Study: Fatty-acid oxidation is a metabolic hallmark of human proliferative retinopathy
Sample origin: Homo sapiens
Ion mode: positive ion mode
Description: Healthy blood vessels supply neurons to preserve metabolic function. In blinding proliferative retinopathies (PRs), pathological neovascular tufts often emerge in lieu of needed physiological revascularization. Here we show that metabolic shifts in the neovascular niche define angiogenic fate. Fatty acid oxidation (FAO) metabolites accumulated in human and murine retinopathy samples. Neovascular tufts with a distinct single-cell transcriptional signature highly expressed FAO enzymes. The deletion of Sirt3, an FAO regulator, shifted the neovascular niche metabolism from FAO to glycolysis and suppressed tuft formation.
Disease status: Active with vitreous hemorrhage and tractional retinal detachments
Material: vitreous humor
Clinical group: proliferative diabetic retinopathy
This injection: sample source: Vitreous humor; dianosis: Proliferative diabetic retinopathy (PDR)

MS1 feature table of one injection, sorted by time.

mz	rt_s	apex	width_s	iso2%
146.980	489	4.0e5	36	-
611.168	489	2.0e5	6	-
171.138	489	1.1e5	2	-
513.127	489	1.7e5	4	-
595.130	489	1.2e5	3	-
427.079	490	2.7e5	4	-
496.136	490	7.4e5	3	-
117.067	490	4.6e5	2	-
512.110	490	2.0e5	3	-
664.187	490	1.7e5	2	-
173.081	490	1.5e5	15	-
564.124	490	1.5e5	2	-
633.181	490	1.0e5	3	-
328.085	491	9.8e5	4	-
465.131	491	8.4e5	3	-
396.073	491	3.0e5	5	-
254.136	491	1.5e5	4	-
344.059	491	1.4e5	3	-
533.118	491	1.1e5	3	-
481.104	491	1.0e5	3	-
176.008	491	6.5e5	5	10
571.170	491	2.5e5	3	-
602.176	491	1.8e5	3	-
381.041	491	1.1e5	4	-
434.125	492	1.0e6	3	-
138.052	492	5.0e5	3	-
365.067	492	4.9e5	4	-
313.053	492	1.4e5	3	-
614.132	492	1.4e5	3	-
177.025	492	1.3e5	6	-
502.112	492	1.2e5	2	-
235.169	492	1.1e5	19	-
428.108	492	1.1e5	2	-
406.126	492	1.1e5	2	-
217.107	492	6.3e5	4	-
149.023	492	5.7e5	34	-
191.982	492	1.8e5	4	-
583.126	492	1.5e5	3	-
450.099	492	1.2e5	3	-
142.948	493	1.5e5	12	-
191.102	493	9.9e4	5	-
98.058	493	1.8e5	4	-
296.009	494	2.0e5	6	-
217.129	495	8.8e5	3	-
255.085	495	1.3e5	3	-
252.078	495	4.0e5	4	-
239.111	495	2.6e5	3	-
268.052	496	7.2e5	4	4
290.160	496	3.6e5	5	-
203.139	497	1.3e6	4	-
118.065	497	5.5e5	2	-
158.964	497	1.9e5	8	-
250.178	497	1.7e5	14	-
230.096	497	6.4e5	4	5
266.152	497	1.3e5	6	-
242.925	498	1.5e5	7	-
146.117	498	2.5e5	4	-
164.930	498	2.0e5	9	-
226.951	499	4.4e5	7	-
174.149	499	2.0e5	4	-
202.118	499	1.9e5	24	-
114.091	499	7.5e5	4	-
217.107	499	6.8e5	6	-
149.023	499	6.4e5	12	-
90.977	500	2.1e5	8	-
84.960	500	1.1e5	10	-
104.107	500	1.0e6	2	-
152.022	500	8.7e5	2	-
137.071	500	7.8e5	2	-
125.090	500	4.4e5	11	-
247.173	500	1.4e5	4	-
118.065	501	6.5e5	13	-
132.073	501	4.1e5	5	-
312.015	501	1.6e5	3	-
276.180	501	1.5e5	5	-
137.071	502	1.4e6	3	-
152.022	502	1.2e6	3	-
172.031	502	6.6e5	7	-
192.014	502	3.3e5	5	-
176.040	502	1.6e6	5	-
307.110	502	1.5e6	4	-
416.197	502	5.8e5	4	-
438.179	502	4.6e5	4	-
329.092	502	3.6e5	4	-
323.084	502	1.5e5	3	-
482.143	502	1.5e5	2	-
460.161	502	1.3e5	3	-
547.267	502	1.3e5	3	-
286.125	502	1.2e5	4	-
302.196	502	1.0e5	5	-
263.146	503	1.6e6	4	-
248.164	503	4.9e5	11	-
115.050	503	1.2e5	4	-
177.075	503	1.1e5	4	-
87.055	503	1.1e5	13	-
373.118	503	1.0e5	3	-
116.070	503	1.3e6	5	-
114.091	503	7.3e5	7	-
155.056	503	2.6e5	4	-
341.048	503	1.5e5	4	-
